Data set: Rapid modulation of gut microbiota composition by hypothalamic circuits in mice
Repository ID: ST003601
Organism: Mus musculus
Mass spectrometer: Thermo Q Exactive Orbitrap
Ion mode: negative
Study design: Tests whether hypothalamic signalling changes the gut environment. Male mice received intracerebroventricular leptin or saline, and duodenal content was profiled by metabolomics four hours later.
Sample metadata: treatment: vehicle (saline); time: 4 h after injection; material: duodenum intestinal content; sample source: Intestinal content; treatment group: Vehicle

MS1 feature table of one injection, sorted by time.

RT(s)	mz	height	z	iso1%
225	673.4768	1.2e5	1	26
225	398.1308	1.1e5	-	-
225	217.0835	9.9e4	-	-
225	335.1352	9.4e4	-	-
225	138.8614	8.5e4	-	-
225	159.8879	8.3e4	-	-
225	155.8753	8.2e4	-	-
225	492.2267	7.0e4	-	-
225	163.9094	5.8e4	-	-
225	786.4967	5.1e4	-	-
225	161.8857	4.6e4	-	-
225	760.4816	4.0e4	-	-
225	69.0095	3.8e4	-	-
225	334.0318	3.7e4	-	-
225	173.0477	3.5e4	-	-
225	803.3963	3.4e4	-	-
225	177.0417	3.1e4	-	-
225	136.0164	3.0e4	-	-
225	483.2051	2.8e4	-	-
228	367.0934	3.1e5	-	-
228	304.0973	2.7e5	-	-
228	734.4629	1.8e5	1	44
228	163.0260	1.6e5	-	-
228	444.2099	1.4e5	-	-
228	62.9853	1.0e5	-	-
228	232.0465	6.2e4	-	-
228	156.0063	6.1e4	-	-
228	718.4764	6.0e4	-	-
228	403.1614	5.7e4	-	-
228	109.0420	4.3e4	-	-
228	327.2333	4.3e4	-	-
228	115.0414	4.1e4	-	-
228	181.9960	3.8e4	-	-
228	139.0162	3.3e4	-	-
232	68.9955	7.2e5	-	-
232	142.0521	1.3e5	-	-
232	333.0288	9.6e4	-	-
232	176.0033	6.5e4	-	-
232	283.0824	5.9e4	-	-
232	145.0154	4.1e4	-	-
232	194.1043	3.5e4	-	-
232	379.1631	2.8e4	-	-
235	91.0014	5.7e5	-	-
235	91.9907	1.6e5	-	-
235	397.0971	4.8e4	-	-
235	392.1755	4.3e4	-	-
235	131.0727	4.0e4	-	-
235	187.0986	3.7e4	-	-
235	194.9897	3.5e4	-	-
235	86.0016	2.8e4	-	-
238	499.3084	3.2e5	-	-
238	349.1509	8.9e4	-	-
238	543.2784	8.4e4	-	-
238	393.0649	8.2e4	-	-
238	509.2399	3.8e4	-	-
238	158.0582	2.8e4	-	-
241	313.0866	5.4e4	-	-
245	258.9915	3.6e5	-	-
245	306.1016	1.0e5	-	-
245	507.2228	8.8e4	-	-
245	325.2388	3.0e4	-	-
245	141.0319	2.9e4	-	-
245	230.0673	2.6e4	-	-
248	124.5756	2.4e5	-	-
248	277.5074	4.6e4	-	-
248	467.3023	4.0e4	-	-
251	68.9958	8.0e5	-	-
251	183.0011	9.4e4	-	-
251	690.3197	5.9e4	-	-
251	124.8264	5.7e4	-	-
251	183.0097	2.9e4	-	-
251	70.9485	2.4e4	-	-
254	329.0307	1.6e5	-	-
254	494.3125	1.4e5	1	43
254	173.0576	1.2e5	-	-
254	209.0673	1.0e5	-	-
254	179.0358	5.2e4	-	-
254	797.5364	4.3e4	-	-
254	79.9566	4.3e4	-	-
258	484.2739	2.7e5	1	31
258	394.1544	1.5e5	-	-
258	259.0934	8.0e4	-	-
258	91.0142	5.9e4	-	-
258	716.3827	5.0e4	-	-
261	103.0047	5.8e5	-	-
261	217.0835	2.1e5	-	-
261	128.0705	1.7e5	-	-
261	226.0033	1.1e5	-	-
261	302.0663	8.5e4	-	-
261	303.0181	6.3e4	-	-
261	405.1704	5.1e4	-	-
261	128.3213	4.8e4	-	-
261	244.9857	4.3e4	-	-
261	511.9627	3.9e4	-	-
261	271.9030	3.2e4	-	-
261	331.0272	2.7e4	-	-
264	186.0781	4.4e4	-	-
264	322.1334	4.3e4	-	-
264	351.1315	3.0e4	-	-
268	545.2783	9.9e4	-	-
268	527.2678	9.2e4	-	-
268	478.2119	6.7e4	-	-
268	334.0970	6.4e4	-	-
268	218.0674	5.4e4	-	-
271	556.3325	5.7e5	1	34
271	75.0090	3.9e5	-	-
271	528.2627	2.8e5	1	35
271	771.5214	1.2e5	1	39
271	769.5057	1.1e5	1	41
271	561.2750	6.5e4	-	-
271	91.0184	3.7e4	-	-
271	115.0414	2.8e4	-	-
274	182.9828	3.5e5	-	-
274	270.1456	1.5e5	-	-
274	251.0595	8.8e4	-	-
274	380.1757	8.4e4	-	-
274	92.0258	7.2e4	-	-
274	334.1330	3.8e4	-	-
274	378.1597	3.3e4	-	-
277	773.5367	7.1e5	1	42
277	135.0384	4.3e5	-	-
277	775.5514	4.2e5	1	41
277	241.0583	2.3e5	-	-
277	282.0665	1.7e5	-	-
277	267.0477	1.6e5	-	-
277	288.1200	1.3e5	-	-
277	385.2096	1.1e5	-	-
277	371.1938	1.0e5	-	-
277	156.0313	9.2e4	-	-
277	241.0468	6.4e4	-	-
277	92.9755	4.0e4	-	-
277	531.2628	4.0e4	-	-
277	528.3003	3.5e4	-	-
277	137.0004	3.0e4	-	-
280	160.0449	7.9e5	-	-
280	175.0258	4.3e5	-	-
280	66.0097	4.2e5	-	-
280	296.0810	3.2e5	-	-
280	150.0363	1.9e5	-	-
280	263.0383	1.6e5	-	-
280	180.9822	1.5e5	-	-
280	278.9859	1.2e5	-	-
280	253.0565	1.1e5	-	-
280	101.0255	9.4e4	-	-
280	160.8981	6.8e4	-	-
280	83.0602	4.6e4	-	-
280	251.0410	4.3e4	-	-
280	194.9896	4.0e4	-	-
280	146.0373	3.3e4	-	-
284	131.0362	6.2e5	1	6
284	255.0723	5.2e5	-	-
284	239.0776	4.2e5	-	-
284	113.0258	3.0e5	-	-
284	71.0139	2.9e5	-	-
284	96.0100	1.9e5	-	-
284	276.9888	1.7e5	-	-
284	182.0467	1.3e5	-	-
284	150.0500	1.1e5	-	-
284	347.1353	1.1e5	-	-
284	90.9805	1.1e5	-	-
284	148.0252	1.1e5	-	-
284	204.0885	8.9e4	-	-
284	166.0520	7.4e4	-	-
284	499.2732	7.2e4	-	-
284	543.2623	5.7e4	-	-
284	125.0006	4.9e4	-	-
284	121.0308	4.3e4	-	-
284	163.0162	4.0e4	-	-
284	533.1658	3.9e4	-	-
284	453.3049	3.6e4	-	-
284	136.0528	3.3e4	-	-
287	291.0833	3.4e5	1	16
287	128.9843	2.1e5	-	-
287	91.0277	1.5e5	-	-
287	130.9313	1.5e5	-	-
287	245.0779	1.2e5	-	-
287	144.9931	1.0e5	-	-
287	183.0007	9.8e4	-	-
287	118.9054	8.5e4	-	-
287	156.0064	8.2e4	-	-
287	138.0321	8.1e4	-	-
287	165.0315	7.5e4	-	-
287	140.9973	7.2e4	-	-
287	721.5043	4.9e4	-	-
287	115.9220	4.4e4	-	-
287	154.0271	4.0e4	-	-
287	164.0478	3.3e4	-	-
287	158.0106	3.1e4	-	-
290	119.0363	5.4e5	-	-
290	169.0517	4.4e5	-	-
290	250.0681	3.0e5	-	-
290	83.0256	2.6e5	-	-
290	281.0542	2.2e5	-	-
290	157.0284	1.5e5	-	-
290	223.0501	1.4e5	-	-
290	124.0165	1.0e5	-	-
290	100.0050	9.2e4	-	-
290	163.0623	8.0e4	-	-
290	153.0205	6.9e4	-	-
290	82.9465	6.8e4	-	-
